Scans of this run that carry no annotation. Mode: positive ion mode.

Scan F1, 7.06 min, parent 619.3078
data <- data.frame(mz_array = c(153.131, 178.065, 319.222, 353.880, 475.994, 476.042, 477.991, 539.999, 558.034, 619.310),
  intensity_array = c(49, 26, 67, 27, 35, 26, 28, 100, 28, 90))

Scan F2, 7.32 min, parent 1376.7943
data <- data.frame(mz_array = c(189.145, 385.296, 499.000, 532.377, 699.392, 700.397, 701.401, 702.551, 750.156, 1293.057),
  intensity_array = c(12, 7, 6, 8, 100, 39, 23, 7, 7, 7))

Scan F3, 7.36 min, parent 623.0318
data <- data.frame(mz_array = c(233.923, 334.957, 393.970, 413.979, 415.970, 477.980, 479.006, 540.005, 558.026, 623.030),
  intensity_array = c(23, 21, 22, 24, 23, 44, 29, 100, 35, 64))

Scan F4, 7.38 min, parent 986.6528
data <- data.frame(mz_array = c(216.057, 310.311, 341.307, 341.357, 342.308, 464.313, 465.316, 482.324, 483.325, 484.343),
  intensity_array = c(6, 7, 34, 7, 16, 24, 13, 100, 23, 6))

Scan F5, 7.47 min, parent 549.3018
data <- data.frame(mz_array = c(104.995, 135.002, 149.022, 233.117, 247.201, 281.073, 323.184, 379.170, 380.172, 549.298),
  intensity_array = c(7, 6, 11, 13, 9, 7, 7, 100, 18, 6))

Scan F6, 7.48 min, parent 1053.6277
data <- data.frame(mz_array = c(214.122, 293.253, 527.318, 528.306, 547.355, 549.301, 550.301, 551.110, 551.311, 993.120),
  intensity_array = c(5, 5, 6, 5, 7, 100, 29, 9, 12, 5))

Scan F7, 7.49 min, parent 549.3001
data <- data.frame(mz_array = c(104.993, 149.020, 184.073, 233.113, 239.114, 370.257, 379.171, 380.174, 419.039, 549.303),
  intensity_array = c(8, 10, 5, 16, 6, 5, 100, 22, 5, 10))

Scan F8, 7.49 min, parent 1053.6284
data <- data.frame(mz_array = c(196.821, 379.173, 527.317, 528.328, 546.357, 548.361, 549.301, 550.308, 551.304, 758.574),
  intensity_array = c(6, 8, 18, 7, 8, 6, 100, 32, 7, 6))

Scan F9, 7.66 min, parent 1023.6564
data <- data.frame(mz_array = c(344.250, 406.900, 439.061, 494.706, 529.268, 701.572, 723.388, 724.392, 725.552, 726.558),
  intensity_array = c(13, 10, 11, 12, 10, 13, 100, 25, 20, 15))

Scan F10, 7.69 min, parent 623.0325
data <- data.frame(mz_array = c(212.867, 319.230, 321.242, 322.240, 323.257, 324.259, 619.438, 620.428, 621.419, 623.033),
  intensity_array = c(12, 17, 33, 20, 100, 18, 16, 22, 19, 81))

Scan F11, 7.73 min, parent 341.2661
data <- data.frame(mz_array = c(130.064, 159.068, 172.078, 173.084, 186.092, 187.099, 219.080, 226.118, 339.248, 341.266),
  intensity_array = c(35, 76, 100, 74, 49, 32, 30, 38, 50, 85))

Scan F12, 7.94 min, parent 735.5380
data <- data.frame(mz_array = c(184.074, 211.131, 377.132, 377.264, 377.327, 378.267, 381.261, 382.265, 383.265, 591.533),
  intensity_array = c(11, 3, 2, 8, 3, 6, 100, 16, 3, 2))

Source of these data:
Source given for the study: Homo sapiens
Instrument: maXis
Study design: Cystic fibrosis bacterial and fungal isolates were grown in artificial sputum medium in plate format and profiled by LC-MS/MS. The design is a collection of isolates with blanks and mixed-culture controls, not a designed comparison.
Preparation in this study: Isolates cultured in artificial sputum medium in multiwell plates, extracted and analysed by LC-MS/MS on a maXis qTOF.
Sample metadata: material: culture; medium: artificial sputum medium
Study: CF Strains ASM Media
Accession: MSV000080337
